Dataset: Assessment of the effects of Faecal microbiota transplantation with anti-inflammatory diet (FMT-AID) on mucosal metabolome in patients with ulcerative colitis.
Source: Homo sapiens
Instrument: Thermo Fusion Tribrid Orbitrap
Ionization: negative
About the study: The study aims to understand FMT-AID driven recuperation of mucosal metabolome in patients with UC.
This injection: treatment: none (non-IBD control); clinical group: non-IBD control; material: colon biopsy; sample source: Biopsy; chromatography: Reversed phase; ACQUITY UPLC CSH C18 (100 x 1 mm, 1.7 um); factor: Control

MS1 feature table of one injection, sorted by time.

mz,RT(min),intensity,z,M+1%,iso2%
166.0509,5.20,1.9e4,-,-,-
232.9351,5.20,1.7e4,-,-,-
136.0403,5.20,1.1e4,-,-,-
208.9344,5.20,8.9e3,-,-,-
174.9603,5.20,7.4e3,-,-,-
306.9192,5.20,5.9e3,-,-,-
206.9727,5.23,3.4e4,-,-,-
175.0975,5.23,1.7e4,-,-,-
524.9394,5.23,1.2e4,-,-,-
364.1533,5.23,1.2e4,-,-,-
267.8481,5.23,6.1e3,-,-,-
163.0611,5.23,4.9e3,-,-,-
185.0431,5.25,5.6e4,-,-,-
91.0057,5.25,3.8e4,-,-,-
450.0882,5.25,3.1e4,-,-,-
202.0333,5.25,2.2e4,-,-,-
247.0138,5.25,1.8e4,-,-,-
961.3167,5.25,1.6e4,-,-,-
90.9949,5.25,1.4e4,-,-,-
501.1064,5.25,1.1e4,-,-,-
261.9783,5.25,9.5e3,-,-,-
199.9782,5.25,8.2e3,-,-,-
258.0056,5.25,7.1e3,-,-,-
479.1245,5.28,8.7e4,1,19,-
304.0611,5.28,2.8e4,-,-,-
175.0611,5.28,2.6e4,-,-,-
316.1517,5.28,9.2e3,-,-,-
127.0035,5.28,8.0e3,-,-,-
380.0155,5.28,7.0e3,-,-,-
144.0665,5.31,6.1e4,-,-,-
221.0932,5.31,2.6e4,-,-,-
154.9748,5.31,1.7e4,-,-,-
303.0076,5.31,1.5e4,-,-,-
213.0381,5.34,8.4e4,-,-,-
235.0201,5.34,5.5e4,-,-,-
229.0032,5.34,4.6e4,-,-,-
101.0606,5.34,4.0e4,-,-,-
83.0501,5.34,3.9e4,-,-,-
123.0086,5.34,3.9e4,-,-,-
667.0926,5.34,2.4e4,-,-,-
296.9907,5.34,2.3e4,-,-,-
289.9733,5.34,2.1e4,-,-,-
124.0402,5.34,2.0e4,-,-,-
265.0002,5.34,1.3e4,-,-,-
162.0196,5.34,9.9e3,-,-,-
229.1559,5.34,9.7e3,-,-,-
168.0665,5.34,9.6e3,-,-,-
330.9209,5.34,6.5e3,-,-,-
344.0405,5.34,6.4e3,-,-,-
137.0355,5.34,6.2e3,-,-,-
138.9874,5.37,1.2e4,-,-,-
346.1623,5.37,9.9e3,-,-,-
105.0191,5.37,9.4e3,-,-,-
126.0559,5.37,9.0e3,-,-,-
238.8915,5.37,7.1e3,-,-,-
197.9632,5.37,6.6e3,-,-,-
339.0576,5.40,4.8e4,-,-,-
333.0407,5.40,4.2e4,-,-,-
394.0106,5.40,1.3e4,-,-,-
235.1089,5.40,9.0e3,-,-,-
306.0768,5.43,3.4e4,-,-,-
91.0136,5.43,3.0e4,-,-,-
166.9985,5.43,6.1e3,-,-,-
142.0661,5.46,8.8e4,-,-,-
91.0131,5.46,4.0e4,-,-,-
583.3605,5.46,3.0e4,1,33,-
481.1402,5.46,3.0e4,-,-,-
277.0654,5.46,1.5e4,-,-,-
303.1717,5.46,1.5e4,-,-,-
265.1195,5.46,8.5e3,-,-,-
438.0750,5.46,5.6e3,-,-,-
227.1402,5.49,3.8e4,-,-,-
227.1038,5.49,1.5e4,-,-,-
381.2145,5.49,7.4e3,-,-,-
257.9844,5.52,7.7e4,-,-,-
230.9654,5.52,7.0e4,-,-,-
400.1979,5.52,6.0e4,-,-,-
393.1234,5.52,3.6e4,-,-,-
232.9626,5.52,2.0e4,-,-,-
732.2887,5.52,1.4e4,-,-,-
90.7729,5.52,8.8e3,-,-,-
91.2350,5.52,8.8e3,-,-,-
172.0615,5.52,7.9e3,-,-,-
135.9019,5.52,7.9e3,-,-,-
283.9029,5.52,6.1e3,-,-,-
271.9295,5.52,4.9e3,-,-,-
219.0511,5.55,6.3e4,-,-,-
219.0875,5.55,2.8e4,-,-,-
302.1360,5.55,1.9e4,-,-,-
192.0666,5.55,1.4e4,-,-,-
293.1145,5.55,1.1e4,-,-,-
89.0265,5.55,9.8e3,-,-,-
222.9848,5.55,7.4e3,-,-,-
342.0880,5.58,5.1e4,-,-,-
251.1138,5.58,4.9e4,-,-,-
90.9933,5.58,3.0e4,-,-,-
208.0616,5.58,2.6e4,-,-,-
236.0929,5.58,9.5e3,-,-,-
139.0035,5.58,6.9e3,-,-,-
161.0818,5.61,3.5e4,-,-,-
